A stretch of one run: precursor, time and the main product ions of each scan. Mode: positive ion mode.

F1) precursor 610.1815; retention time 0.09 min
149.0447 15
167.0553 5
221.0839 24
225.0425 2
239.0945 16
266.9977 1
268.9786 1
281.0508 11
285.0093 28
299.0613 22
344.9755 5
355.0694 100
359.0294 1
373.0806 2
400.9846 9
415.0360 9
418.9946 8
489.0565 2

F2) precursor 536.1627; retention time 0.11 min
149.0447 48
167.0552 18
207.0327 1
221.0839 10
223.0632 11
225.0427 3
239.0941 7
281.0508 55
283.0307 1
297.0814 1
299.0614 100
326.9656 2
341.0175 6
344.9758 21
355.0695 3
359.0279 18
415.0360 43
503.1047 2

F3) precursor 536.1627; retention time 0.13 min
281.1494 19
282.1150 1
299.2077 1
503.2497 35
517.5887 2
519.2804 100
520.1813 2

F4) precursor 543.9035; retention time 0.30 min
297.3326 17
372.7503 17
383.4624 18
445.4683 13
446.3161 14
451.2179 11
463.4960 41
467.4403 12
481.4383 38
482.3095 11
485.4687 14
487.5947 15
498.7661 32
499.5574 42
500.5044 15
525.6353 37
526.3806 100
527.4000 60

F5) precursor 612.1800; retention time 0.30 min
149.0447 68
151.0411 19
167.0551 20
221.0840 63
223.0802 21
239.0941 30
281.0505 21
285.0092 94
286.0094 41
287.0064 80
299.0615 48
300.0620 21
301.0581 32
355.0692 54
356.0701 33
357.0669 100
402.9835 22
420.9919 21

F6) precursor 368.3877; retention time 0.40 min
165.1225 7
253.0269 10
270.2388 11
271.1535 7
282.2890 8
292.2198 6
294.3521 22
309.2640 13
310.3727 20
322.1536 6
323.2580 41
324.1761 10
327.1924 18
332.6730 17
333.3880 12
341.3380 11
350.4203 100
351.2931 56

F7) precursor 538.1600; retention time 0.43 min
149.0448 74
151.0417 13
167.0552 24
221.0841 10
223.0650 11
281.0512 45
282.0512 19
283.0483 46
299.0616 80
300.0622 35
301.0586 100
344.9754 10
345.9767 9
346.9738 27
359.0279 10
361.0255 21
416.0356 11
417.0342 69

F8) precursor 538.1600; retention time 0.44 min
281.1312 7
282.1268 5
283.0959 9
299.1580 1
475.3947 2
478.0942 2
493.3717 3
504.5045 3
505.2580 36
519.7654 4
520.5743 12
521.2539 100
522.0743 1

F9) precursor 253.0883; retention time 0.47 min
113.1221 7
138.1388 58
139.1599 21
141.1132 9
153.1402 33
155.1261 11
165.0871 6
175.1626 5
193.2414 31
194.2449 7
195.2360 51
196.2402 100
197.2502 15
209.2567 9
212.2145 9
218.2391 6
225.1878 9
237.0663 6

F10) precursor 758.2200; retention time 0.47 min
149.0447 37
167.0552 18
184.0730 11
221.0835 34
225.0429 25
239.0946 20
281.0511 53
285.0103 8
295.1039 6
299.0615 100
341.0175 24
344.9757 8
355.0690 46
359.0279 63
415.0359 54
429.0880 32
474.9921 5
503.1081 15

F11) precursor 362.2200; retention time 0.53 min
160.1382 17
232.2946 51
243.2355 12
264.1612 12
271.2630 10
281.2125 19
285.2678 14
299.2333 56
302.8571 22
317.1877 100
318.0001 17
319.1754 13
320.2038 12
321.1050 13
335.2241 8
343.6857 12
345.2903 69
348.3018 14

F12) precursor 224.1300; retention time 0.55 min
126.1257 9
138.1777 100
139.0915 19
141.1195 11
153.0506 17
162.0882 13
164.1425 23
165.1509 21
166.0567 34
168.9338 27
178.1607 34
180.2297 28
181.0867 11
183.0521 23
196.1453 20
205.1193 22
207.2021 58
208.1460 30

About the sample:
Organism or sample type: Homo sapiens
MS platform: LTQ Orbitrap Velos
Method: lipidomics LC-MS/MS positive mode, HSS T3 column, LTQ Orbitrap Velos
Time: 12 h
Treatment: mock infection
Material: primary human airway epithelial cells
Title: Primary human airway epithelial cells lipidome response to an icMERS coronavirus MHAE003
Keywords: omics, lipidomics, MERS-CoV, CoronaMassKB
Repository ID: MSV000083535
